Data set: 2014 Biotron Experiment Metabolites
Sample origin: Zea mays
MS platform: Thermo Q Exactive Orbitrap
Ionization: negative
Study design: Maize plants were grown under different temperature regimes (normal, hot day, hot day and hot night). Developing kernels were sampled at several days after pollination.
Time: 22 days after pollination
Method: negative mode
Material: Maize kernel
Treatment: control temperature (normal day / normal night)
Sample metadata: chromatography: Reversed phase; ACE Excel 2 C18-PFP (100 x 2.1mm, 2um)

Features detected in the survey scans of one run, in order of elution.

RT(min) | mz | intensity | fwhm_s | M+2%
0.74 | 529.807 | 6.0e4 | 1 | -
0.74 | 600.834 | 5.9e4 | 2 | -
0.74 | 516.872 | 5.7e4 | 2 | -
0.74 | 288.872 | 5.2e4 | 2 | -
0.74 | 454.776 | 5.2e4 | 2 | -
0.74 | 562.878 | 5.1e4 | 1 | -
0.74 | 354.840 | 5.0e4 | 1 | -
0.74 | 523.842 | 4.8e4 | 2 | -
0.74 | 339.945 | 4.4e4 | 2 | -
0.74 | 308.882 | 4.4e4 | 2 | -
0.74 | 607.801 | 4.4e4 | 1 | -
0.74 | 223.973 | 4.2e4 | 2 | -
0.74 | 346.838 | 3.5e4 | 1 | -
0.74 | 357.918 | 3.4e4 | 1 | -
0.74 | 392.843 | 3.2e4 | 1 | -
0.74 | 319.133 | 3.1e4 | 3 | -
0.74 | 270.900 | 3.1e4 | 2 | -
0.75 | 120.928 | 3.2e5 | 3 | -
0.75 | 238.024 | 3.1e5 | 2 | -
0.75 | 355.919 | 1.9e5 | 2 | -
0.75 | 251.077 | 1.9e5 | 2 | -
0.75 | 478.917 | 1.3e5 | 2 | -
0.75 | 407.891 | 1.3e5 | 2 | -
0.75 | 338.825 | 1.2e5 | 2 | -
0.75 | 271.958 | 1.1e5 | 2 | -
0.75 | 452.797 | 1.1e5 | 2 | -
0.75 | 300.890 | 1.1e5 | 3 | -
0.75 | 402.823 | 1.0e5 | 1 | -
0.75 | 382.929 | 9.9e4 | 2 | -
0.75 | 376.780 | 9.5e4 | 2 | -
0.75 | 292.819 | 9.4e4 | 1 | -
0.75 | 421.870 | 9.4e4 | 2 | -
0.75 | 222.050 | 8.6e4 | 2 | -
0.75 | 298.968 | 8.4e4 | 1 | -
0.75 | 434.901 | 8.0e4 | 2 | -
0.75 | 298.853 | 7.3e4 | 2 | -
0.75 | 490.753 | 7.3e4 | 1 | -
0.75 | 312.974 | 6.7e4 | 3 | -
0.75 | 256.861 | 6.3e4 | 2 | -
0.75 | 340.822 | 6.3e4 | 1 | -
0.75 | 270.879 | 5.4e4 | 2 | -
0.75 | 445.846 | 4.9e4 | 1 | -
0.75 | 104.954 | 4.9e4 | 1 | -
0.75 | 241.966 | 4.3e4 | 2 | -
0.75 | 247.033 | 4.1e5 | 1 | -
0.75 | 257.066 | 4.0e5 | 2 | -
0.75 | 199.033 | 2.5e5 | 2 | -
0.75 | 337.909 | 2.4e5 | 2 | -
0.75 | 274.045 | 2.3e5 | 1 | -
0.75 | 177.968 | 2.2e5 | 2 | -
0.75 | 140.012 | 1.6e5 | 3 | -
0.75 | 323.929 | 1.6e5 | 2 | -
0.75 | 254.863 | 1.5e5 | 2 | -
0.75 | 389.880 | 1.3e5 | 2 | -
0.75 | 350.940 | 1.1e5 | 2 | -
0.75 | 356.086 | 1.0e5 | 3 | -
0.75 | 289.995 | 9.8e4 | 1 | -
0.75 | 102.956 | 9.4e4 | 2 | -
0.75 | 341.027 | 9.0e4 | 1 | -
0.75 | 179.965 | 8.7e4 | 2 | -
0.75 | 231.986 | 8.5e4 | 2 | -
0.75 | 202.892 | 8.1e4 | 2 | -
0.75 | 155.059 | 8.0e4 | 2 | -
0.75 | 210.950 | 7.1e4 | 3 | -
0.75 | 390.796 | 7.0e4 | 2 | -
0.75 | 217.005 | 6.9e4 | 2 | -
0.75 | 375.901 | 6.8e4 | 1 | -
0.75 | 162.920 | 6.5e4 | 3 | -
0.75 | 321.934 | 6.4e4 | 1 | -
0.75 | 255.983 | 6.3e4 | 1 | -
0.75 | 254.968 | 5.7e4 | 3 | -
0.75 | 198.017 | 5.5e4 | 4 | -
0.75 | 217.942 | 5.5e4 | 6 | -
0.75 | 226.927 | 4.9e4 | 3 | -
0.75 | 352.871 | 4.3e4 | 3 | -
0.76 | 126.944 | 3.3e5 | 6 | -
0.76 | 288.060 | 2.6e5 | 2 | -
0.76 | 74.024 | 2.5e5 | 4 | -
0.76 | 237.973 | 1.8e5 | 3 | -
0.76 | 204.978 | 1.5e5 | 1 | -
0.76 | 168.077 | 1.3e5 | 1 | -
0.76 | 441.852 | 1.2e5 | 2 | -
0.76 | 402.912 | 9.8e4 | 1 | -
0.76 | 255.946 | 9.5e4 | 2 | -
0.76 | 252.039 | 8.7e4 | 2 | -
0.76 | 218.937 | 8.1e4 | 5 | -
0.76 | 442.767 | 7.1e4 | 1 | -
0.76 | 307.916 | 7.0e4 | 1 | -
0.76 | 206.976 | 5.0e4 | 2 | -
0.76 | 199.001 | 4.7e4 | 1 | -
0.76 | 454.063 | 4.7e4 | 2 | -
0.76 | 444.766 | 4.4e4 | 2 | -
0.76 | 251.005 | 4.4e4 | 2 | -
0.77 | 368.835 | 4.0e5 | 4 | -
0.77 | 403.896 | 4.0e5 | 3 | -
0.77 | 259.981 | 4.0e5 | 2 | -
0.77 | 142.975 | 3.9e5 | 4 | -
0.77 | 336.141 | 2.4e5 | 1 | -
0.77 | 108.012 | 2.0e5 | 3 | -
0.77 | 309.037 | 2.0e5 | 2 | -
0.77 | 275.028 | 1.9e5 | 1 | -
0.77 | 302.039 | 1.8e5 | 2 | -
0.77 | 306.834 | 1.5e5 | 3 | -
0.77 | 289.944 | 1.5e5 | 3 | -
0.77 | 243.918 | 1.5e5 | 2 | -
0.77 | 504.769 | 1.1e5 | 2 | -
0.77 | 134.943 | 1.1e5 | 2 | -
0.77 | 386.974 | 1.1e5 | 3 | -
0.77 | 539.828 | 1.0e5 | 2 | -
0.77 | 360.853 | 1.0e5 | 4 | -
0.77 | 169.986 | 8.5e4 | 2 | -
0.77 | 322.897 | 8.4e4 | 2 | -
0.77 | 378.935 | 7.1e4 | 1 | -
0.77 | 308.832 | 7.0e4 | 2 | -
0.77 | 405.894 | 6.8e4 | 2 | -
0.77 | 124.007 | 6.7e4 | 3 | -
0.77 | 557.006 | 6.3e4 | 2 | -
0.77 | 666.817 | 5.6e4 | 2 | -
0.77 | 444.969 | 4.7e4 | 1 | -
0.77 | 132.946 | 3.8e5 | 3 | -
0.77 | 311.109 | 3.5e5 | 3 | -
0.77 | 365.940 | 3.2e5 | 2 | -
0.77 | 128.035 | 2.8e5 | 1 | -
0.77 | 430.015 | 2.2e5 | 2 | -
0.77 | 148.061 | 1.9e5 | 2 | -
0.77 | 71.013 | 1.7e5 | 2 | -
0.77 | 207.960 | 1.5e5 | 2 | -
0.77 | 290.091 | 1.5e5 | 2 | -
0.77 | 387.921 | 1.3e5 | 3 | -
0.77 | 333.059 | 1.3e5 | 6 | -
0.77 | 349.017 | 1.3e5 | 2 | -
0.77 | 438.956 | 1.2e5 | 2 | -
0.77 | 189.989 | 1.2e5 | 2 | -
0.77 | 214.049 | 1.2e5 | 2 | -
0.77 | 565.946 | 9.6e4 | 2 | -
0.77 | 437.972 | 7.9e4 | 2 | -
0.77 | 245.916 | 7.9e4 | 2 | -
0.77 | 564.789 | 7.2e4 | 1 | -
0.77 | 468.887 | 6.6e4 | 2 | -
0.77 | 200.005 | 6.4e4 | 2 | -
0.78 | 271.081 | 3.3e5 | 3 | -
0.78 | 172.899 | 3.3e5 | 3 | -
0.78 | 162.041 | 3.2e5 | 3 | -
0.78 | 295.064 | 3.1e5 | 3 | -
0.78 | 318.130 | 2.9e5 | 4 | -
0.78 | 492.932 | 2.4e5 | 2 | -
0.78 | 312.984 | 2.3e5 | 3 | -
0.78 | 354.926 | 1.9e5 | 1 | -
0.78 | 287.049 | 1.8e5 | 2 | -
0.78 | 222.941 | 1.8e5 | 2 | -
0.78 | 292.923 | 1.7e5 | 3 | -
0.78 | 530.888 | 1.7e5 | 3 | -
0.78 | 466.812 | 1.7e5 | 3 | -
0.78 | 455.047 | 1.6e5 | 2 | -
0.78 | 214.892 | 1.6e5 | 3 | -
0.78 | 428.856 | 1.5e5 | 3 | -
0.78 | 269.961 | 1.5e5 | 2 | -
0.78 | 407.014 | 1.4e5 | 3 | -
0.78 | 519.051 | 1.4e5 | 3 | -
0.78 | 282.962 | 1.4e5 | 2 | -
0.78 | 392.059 | 1.4e5 | 2 | -
0.78 | 261.038 | 1.3e5 | 4 | -
0.78 | 80.974 | 1.3e5 | 3 | -
0.78 | 341.895 | 1.3e5 | 2 | -
0.78 | 340.979 | 1.2e5 | 2 | -
0.78 | 209.081 | 1.1e5 | 2 | -
0.78 | 306.939 | 1.1e5 | 4 | -
0.78 | 628.863 | 1.0e5 | 3 | -
0.78 | 178.072 | 1.0e5 | 3 | -
0.78 | 82.971 | 9.5e4 | 2 | -
0.78 | 302.135 | 9.1e4 | 2 | -
0.78 | 338.953 | 8.5e4 | 1 | -
0.78 | 271.103 | 8.3e4 | 2 | -
0.78 | 602.745 | 5.2e4 | 2 | -
0.78 | 364.956 | 3.4e5 | 3 | -
0.78 | 305.064 | 3.4e5 | 2 | -
0.78 | 220.991 | 2.5e5 | 2 | -
0.78 | 268.983 | 2.1e5 | 3 | -
0.78 | 234.900 | 1.9e5 | 4 | -
0.78 | 332.954 | 1.8e5 | 3 | -
0.78 | 443.047 | 1.7e5 | 2 | -
0.78 | 417.091 | 1.7e5 | 2 | -
0.78 | 108.902 | 1.6e5 | 3 | -
0.78 | 315.070 | 1.3e5 | 5 | -
0.78 | 98.973 | 1.3e5 | 4 | -
0.78 | 273.013 | 1.1e5 | 4 | -
0.78 | 156.925 | 1.1e5 | 1 | -
0.78 | 358.874 | 1.1e5 | 2 | -
0.78 | 208.962 | 9.8e4 | 2 | -
0.78 | 360.994 | 5.9e4 | 2 | -
0.79 | 416.928 | 4.1e5 | 3 | -
0.79 | 222.061 | 4.0e5 | 3 | -
0.79 | 387.161 | 3.4e5 | 2 | -
0.79 | 275.017 | 2.9e5 | 4 | -
0.79 | 339.069 | 2.5e5 | 2 | -
0.79 | 354.011 | 2.4e5 | 3 | -
0.79 | 352.861 | 2.4e5 | 4 | -
0.79 | 291.131 | 2.4e5 | 2 | -
0.79 | 154.928 | 2.2e5 | 3 | -
0.79 | 402.124 | 2.2e5 | 3 | -
0.79 | 203.020 | 2.2e5 | 2 | -
0.79 | 200.018 | 2.0e5 | 3 | -
0.79 | 412.965 | 1.9e5 | 2 | -
0.79 | 363.010 | 1.9e5 | 2 | -
0.79 | 413.048 | 1.8e5 | 2 | -
0.79 | 374.130 | 1.8e5 | 2 | -
0.79 | 348.981 | 1.5e5 | 2 | -
0.79 | 338.988 | 1.4e5 | 3 | -
0.79 | 451.987 | 1.4e5 | 2 | -
0.79 | 415.156 | 1.3e5 | 2 | -
0.79 | 331.086 | 1.3e5 | 2 | -
0.79 | 307.061 | 1.1e5 | 2 | -
0.79 | 109.040 | 1.1e5 | 2 | -
0.79 | 297.010 | 1.0e5 | 3 | -
0.79 | 253.983 | 1.0e5 | 3 | -
0.79 | 341.096 | 6.8e4 | 2 | -
0.79 | 294.083 | 6.5e4 | 2 | -
0.79 | 369.057 | 5.2e4 | 2 | -
0.79 | 414.982 | 4.2e5 | 2 | -
0.79 | 202.012 | 3.1e5 | 3 | -
0.79 | 367.065 | 3.1e5 | 3 | -
0.79 | 168.043 | 2.9e5 | 2 | -
0.79 | 275.054 | 2.9e5 | 3 | -
0.79 | 168.991 | 2.8e5 | 2 | -
0.79 | 421.075 | 2.7e5 | 2 | -
0.79 | 280.035 | 2.7e5 | 2 | -
0.79 | 357.070 | 2.4e5 | 2 | -
0.79 | 465.019 | 1.9e5 | 2 | -
0.79 | 378.980 | 1.8e5 | 2 | -
0.79 | 313.113 | 1.8e5 | 2 | -
0.79 | 320.918 | 1.8e5 | 3 | -
0.79 | 163.061 | 1.7e5 | 2 | -
0.79 | 431.157 | 1.5e5 | 3 | -
0.79 | 194.038 | 1.3e5 | 3 | -
0.79 | 399.007 | 1.3e5 | 2 | -
0.79 | 255.072 | 1.2e5 | 5 | -
0.79 | 337.054 | 1.2e5 | 2 | -
0.79 | 344.119 | 7.2e4 | 3 | -
0.79 | 254.070 | 5.6e4 | 4 | -
0.80 | 309.059 | 2.5e5 | 3 | -
0.80 | 291.048 | 2.3e5 | 2 | -
0.80 | 401.146 | 2.1e5 | 2 | -
0.80 | 176.056 | 2.0e5 | 2 | -
0.80 | 314.905 | 1.9e5 | 3 | -
0.80 | 132.868 | 1.6e5 | 4 | -
0.80 | 405.020 | 1.6e5 | 1 | -
0.80 | 182.079 | 8.3e4 | 2 | -
0.80 | 415.126 | 7.7e4 | 2 | -
0.80 | 364.945 | 7.3e4 | 2 | -
0.80 | 180.817 | 6.8e4 | 2 | -
0.80 | 152.996 | 6.8e4 | 2 | -
0.80 | 181.324 | 6.6e4 | 2 | -
0.80 | 206.967 | 5.6e4 | 2 | -
0.80 | 103.003 | 5.1e4 | 3 | -
0.80 | 349.054 | 3.2e5 | 6 | -
0.80 | 239.077 | 3.1e5 | 5 | -
0.80 | 368.026 | 2.9e5 | 2 | -
0.80 | 147.030 | 2.4e5 | 1 | -
0.80 | 347.118 | 2.1e5 | 3 | -
0.80 | 159.030 | 2.0e5 | 5 | -
0.80 | 368.825 | 1.6e5 | 3 | -
0.80 | 241.012 | 1.5e5 | 3 | -
0.80 | 311.038 | 1.5e5 | 3 | -
0.80 | 301.077 | 1.3e5 | 2 | -
0.80 | 207.068 | 1.2e5 | 3 | -
0.80 | 257.088 | 7.5e4 | 3 | -
0.80 | 452.971 | 6.8e4 | 2 | -
0.80 | 359.083 | 5.4e4 | 3 | -
0.81 | 417.912 | 3.9e5 | 2 | -
0.81 | 399.131 | 3.5e5 | 3 | -
0.81 | 125.024 | 2.8e5 | 4 | -
0.81 | 379.955 | 2.7e5 | 2 | -
0.81 | 406.965 | 2.4e5 | 2 | -
0.81 | 384.119 | 2.3e5 | 2 | -
0.81 | 352.053 | 2.3e5 | 2 | -
0.81 | 85.029 | 2.2e5 | 2 | -
0.81 | 317.055 | 2.2e5 | 3 | -
0.81 | 116.928 | 2.2e5 | 2 | -
0.81 | 75.008 | 2.2e5 | 2 | -
0.81 | 124.991 | 2.1e5 | 2 | -
0.81 | 289.032 | 2.0e5 | 2 | -
0.81 | 388.146 | 1.9e5 | 3 | -
0.81 | 168.981 | 1.8e5 | 2 | -
0.81 | 178.048 | 1.6e5 | 3 | -
0.81 | 307.043 | 1.5e5 | 2 | -
0.81 | 504.943 | 1.5e5 | 2 | -
0.81 | 163.025 | 6.1e4 | 5 | -
0.81 | 107.035 | 5.4e4 | 2 | -
0.81 | 151.061 | 4.0e5 | 3 | -
0.81 | 129.019 | 4.0e5 | 5 | -
0.81 | 197.066 | 2.8e5 | 4 | -
0.81 | 444.032 | 2.7e5 | 2 | -
0.81 | 358.135 | 2.6e5 | 2 | -
0.81 | 429.141 | 2.2e5 | 3 | -
0.81 | 390.992 | 2.2e5 | 3 | -
0.81 | 401.937 | 2.0e5 | 2 | -
0.81 | 275.125 | 1.7e5 | 2 | -
0.81 | 345.103 | 1.7e5 | 3 | -
0.81 | 250.093 | 1.6e5 | 3 | -
0.81 | 95.013 | 1.6e5 | 3 | -
0.81 | 257.934 | 1.5e5 | 1 | -
0.81 | 339.021 | 1.2e5 | 3 | -
0.81 | 98.955 | 7.4e4 | 6 | -
0.81 | 303.951 | 7.4e4 | 3 | -
0.81 | 144.030 | 6.6e4 | 6 | -
0.82 | 416.141 | 4.1e5 | 3 | -
0.82 | 168.027 | 3.7e5 | 3 | -
0.82 | 314.097 | 2.9e5 | 3 | -
0.82 | 352.092 | 2.9e5 | 2 | -
0.82 | 301.065 | 2.6e5 | 3 | -
0.82 | 325.094 | 2.5e5 | 2 | -
0.82 | 397.115 | 2.1e5 | 2 | -
0.82 | 386.130 | 2.1e5 | 2 | -
0.82 | 413.110 | 1.6e5 | 1 | -
0.82 | 167.056 | 1.5e5 | 2 | -
0.82 | 382.103 | 1.4e5 | 2 | -
0.82 | 276.040 | 1.4e5 | 2 | -
0.82 | 428.058 | 1.3e5 | 1 | -
0.82 | 199.001 | 1.3e5 | 2 | -
0.82 | 232.005 | 1.2e5 | 3 | -
0.82 | 375.019 | 7.2e4 | 2 | -
0.82 | 267.036 | 5.8e4 | 3 | -
0.82 | 427.126 | 5.8e4 | 1 | -
0.82 | 273.997 | 3.9e5 | 3 | -
0.82 | 281.969 | 3.5e5 | 3 | -
0.82 | 184.002 | 3.2e5 | 3 | -
0.82 | 117.019 | 2.6e5 | 3 | -
0.82 | 100.004 | 2.6e5 | 4 | -
0.82 | 227.066 | 2.5e5 | 4 | -
0.82 | 204.004 | 2.4e5 | 3 | -
0.82 | 632.040 | 2.2e5 | 2 | -
0.82 | 221.975 | 2.1e5 | 3 | -
0.82 | 72.992 | 2.0e5 | 3 | -
0.82 | 224.049 | 1.9e5 | 4 | -
0.82 | 302.100 | 1.4e5 | 2 | -
0.82 | 231.010 | 1.2e5 | 5 | -
0.82 | 488.969 | 1.1e5 | 2 | -
0.83 | 594.084 | 3.3e5 | 2 | -
0.83 | 133.014 | 3.0e5 | 4 | -
0.83 | 493.037 | 2.9e5 | 3 | -
0.83 | 545.007 | 2.6e5 | 3 | -
0.83 | 571.128 | 2.1e5 | 2 | -
0.83 | 120.012 | 2.1e5 | 3 | -
0.83 | 681.115 | 2.0e5 | 2 | -
0.83 | 528.133 | 1.5e5 | 2 | -
0.83 | 430.157 | 1.4e5 | 2 | -
0.83 | 214.020 | 1.3e5 | 3 | -
0.83 | 189.051 | 1.1e5 | 1 | -
0.83 | 309.023 | 1.1e5 | 3 | -
0.83 | 171.041 | 9.8e4 | 2 | -
0.83 | 541.129 | 6.5e4 | 2 | -
0.83 | 111.009 | 6.4e4 | 8 | -
0.83 | 299.062 | 4.7e4 | 3 | -
0.83 | 423.090 | 4.7e4 | 2 | -
0.83 | 379.101 | 3.4e5 | 2 | -
0.83 | 78.958 | 2.6e5 | 1 | -
0.83 | 131.082 | 2.6e5 | 2 | -
0.83 | 256.059 | 2.2e5 | 2 | -
0.83 | 323.079 | 2.0e5 | 2 | -
0.83 | 307.115 | 1.8e5 | 3 | -
0.83 | 580.068 | 1.7e5 | 2 | -
0.83 | 317.108 | 1.6e5 | 2 | -
0.83 | 381.098 | 1.6e5 | 2 | -
0.83 | 431.036 | 1.4e5 | 2 | -
0.83 | 371.125 | 1.4e5 | 2 | -
0.83 | 616.065 | 1.2e5 | 2 | -
0.83 | 443.152 | 1.1e5 | 2 | -
0.83 | 263.017 | 8.7e4 | 1 | -
0.83 | 665.141 | 8.6e4 | 2 | -
0.83 | 525.026 | 8.2e4 | 1 | -
0.83 | 206.001 | 7.8e4 | 1 | -
0.84 | 433.119 | 3.2e5 | 2 | -
0.84 | 315.093 | 2.0e5 | 3 | -
0.84 | 258.023 | 1.8e5 | 3 | -
0.84 | 164.039 | 1.5e5 | 2 | -
0.84 | 229.998 | 1.4e5 | 3 | -
0.84 | 141.019 | 1.3e5 | 9 | -
0.84 | 238.892 | 1.3e5 | 3 | -
0.84 | 236.015 | 1.2e5 | 2 | -
0.84 | 489.193 | 9.9e4 | 1 | -
0.84 | 564.093 | 8.6e4 | 2 | -
0.84 | 92.025 | 7.6e4 | 2 | -
0.84 | 245.970 | 7.4e4 | 3 | -
0.84 | 344.890 | 7.0e4 | 2 | -
0.84 | 208.083 | 6.9e4 | 3 | -
0.84 | 311.953 | 6.7e4 | 2 | -
0.84 | 295.978 | 6.5e4 | 2 | -
0.84 | 277.104 | 6.4e4 | 2 | -
0.84 | 200.965 | 4.1e5 | 2 | -
0.84 | 126.944 | 2.7e5 | 3 | -
0.84 | 425.091 | 2.1e5 | 2 | -
0.84 | 268.086 | 1.7e5 | 2 | -
0.84 | 110.970 | 1.6e5 | 2 | -
0.84 | 172.949 | 1.4e5 | 2 | -
0.84 | 253.011 | 1.3e5 | 1 | -
0.84 | 162.077 | 1.2e5 | 3 | -
0.84 | 144.067 | 1.1e5 | 2 | -
0.84 | 280.103 | 1.1e5 | 2 | -
0.84 | 115.040 | 9.4e4 | 4 | -
0.84 | 258.050 | 8.3e4 | 1 | -
